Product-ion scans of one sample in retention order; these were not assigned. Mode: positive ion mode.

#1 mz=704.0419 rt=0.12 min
picco 299.134: 5
picco 602.004: 4
picco 643.925: 10
picco 644.008: 100
picco 645.008: 13

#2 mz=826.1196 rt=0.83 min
picco 146.057: 4
picco 188.070: 46
picco 189.075: 6
picco 205.096: 11
picco 540.008: 4
picco 622.029: 100
picco 623.036: 15

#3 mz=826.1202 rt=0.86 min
picco 146.060: 3
picco 188.070: 43
picco 189.075: 6
picco 205.096: 10
picco 622.029: 100
picco 623.032: 13

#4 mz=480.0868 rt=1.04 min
picco 217.025: 100
picco 218.002: 5
picco 218.027: 15
picco 219.019: 6
picco 258.047: 5
picco 290.072: 6
picco 300.074: 5
picco 304.058: 33

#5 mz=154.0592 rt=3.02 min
picco 101.020: 17
picco 101.038: 4
picco 107.028: 14
picco 109.045: 7
picco 115.028: 3
picco 121.041: 8
picco 127.035: 100
picco 128.038: 12
picco 129.043: 12
picco 130.048: 5
picco 136.029: 4
picco 136.054: 5
picco 141.019: 6
picco 141.051: 10
picco 151.034: 27
picco 152.039: 5

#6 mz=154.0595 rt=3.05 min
picco 101.019: 15
picco 101.037: 5
picco 107.028: 11
picco 109.042: 6
picco 121.044: 11
picco 127.034: 100
picco 128.037: 9
picco 129.043: 9
picco 136.055: 3
picco 139.033: 4
picco 141.014: 6
picco 141.047: 6
picco 151.034: 26
picco 152.037: 5

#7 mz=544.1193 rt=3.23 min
picco 92.051: 8
picco 122.058: 13
picco 123.063: 3
picco 138.055: 3
picco 140.069: 9
picco 152.070: 40
picco 153.072: 3
picco 170.079: 4
picco 184.042: 37
picco 185.049: 11
picco 334.092: 3
picco 335.099: 8
picco 368.016: 3
picco 368.087: 100
picco 369.091: 14
picco 370.090: 8
picco 541.264: 4
picco 544.114: 7

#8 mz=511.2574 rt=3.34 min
picco 182.951: 6
picco 183.074: 5
picco 187.071: 5
picco 242.094: 5
picco 511.254: 100

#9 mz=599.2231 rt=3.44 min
picco 100.075: 25
picco 112.086: 4
picco 136.054: 5
picco 140.053: 5
picco 165.049: 5
picco 167.072: 6
picco 168.075: 7
picco 171.075: 4
picco 183.063: 8
picco 184.076: 10
picco 196.089: 16
picco 197.080: 12
picco 209.073: 4
picco 210.091: 8
picco 222.092: 54
picco 223.098: 14
picco 224.098: 7
picco 238.995: 4
picco 240.125: 32
picco 241.122: 14
picco 269.114: 6
picco 283.143: 65
picco 284.151: 10
picco 400.164: 5
picco 416.155: 12
picco 417.140: 4
picco 423.189: 100
picco 424.199: 23
picco 425.201: 6
picco 449.921: 4
picco 481.209: 6
picco 599.229: 69

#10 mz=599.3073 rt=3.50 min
picco 110.071: 6
picco 127.089: 3
picco 155.083: 8
picco 171.114: 4
picco 199.096: 3
picco 206.115: 3
picco 213.086: 5
picco 223.119: 3
picco 224.132: 15
picco 230.023: 3
picco 238.087: 16
picco 252.133: 4
picco 255.086: 3
picco 255.110: 8
picco 263.138: 6
picco 264.146: 4
picco 285.121: 6
picco 299.051: 3
picco 299.142: 6
picco 300.147: 4
picco 310.139: 5
picco 313.164: 3
picco 367.076: 3
picco 381.205: 3
picco 419.145: 3
picco 421.169: 5
picco 423.201: 15
picco 424.181: 4
picco 438.262: 3
picco 559.229: 3
picco 599.305: 100

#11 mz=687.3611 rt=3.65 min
picco 315.140: 2
picco 407.043: 2
picco 602.014: 3
picco 622.029: 4
picco 661.300: 3
picco 687.362: 100

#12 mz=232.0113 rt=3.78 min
picco 105.044: 6
picco 106.050: 3
picco 121.038: 9
picco 122.023: 6
picco 122.045: 3
picco 133.038: 24
picco 134.047: 93
picco 135.007: 3
picco 135.049: 18
picco 136.010: 8
picco 145.030: 8
picco 149.034: 100
picco 150.042: 62
picco 151.043: 4
picco 153.012: 5
picco 164.003: 11
picco 165.012: 6
picco 172.045: 4
picco 181.007: 11
picco 182.012: 10
picco 184.045: 25
picco 185.044: 4
picco 199.031: 73
picco 200.040: 77
picco 201.041: 14
picco 232.011: 34

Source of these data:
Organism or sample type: Homo sapiens
Instrument: maXis
Study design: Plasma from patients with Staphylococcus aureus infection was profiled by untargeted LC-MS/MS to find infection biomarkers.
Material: plasma
Title: S aureus infection biomarkers
MassIVE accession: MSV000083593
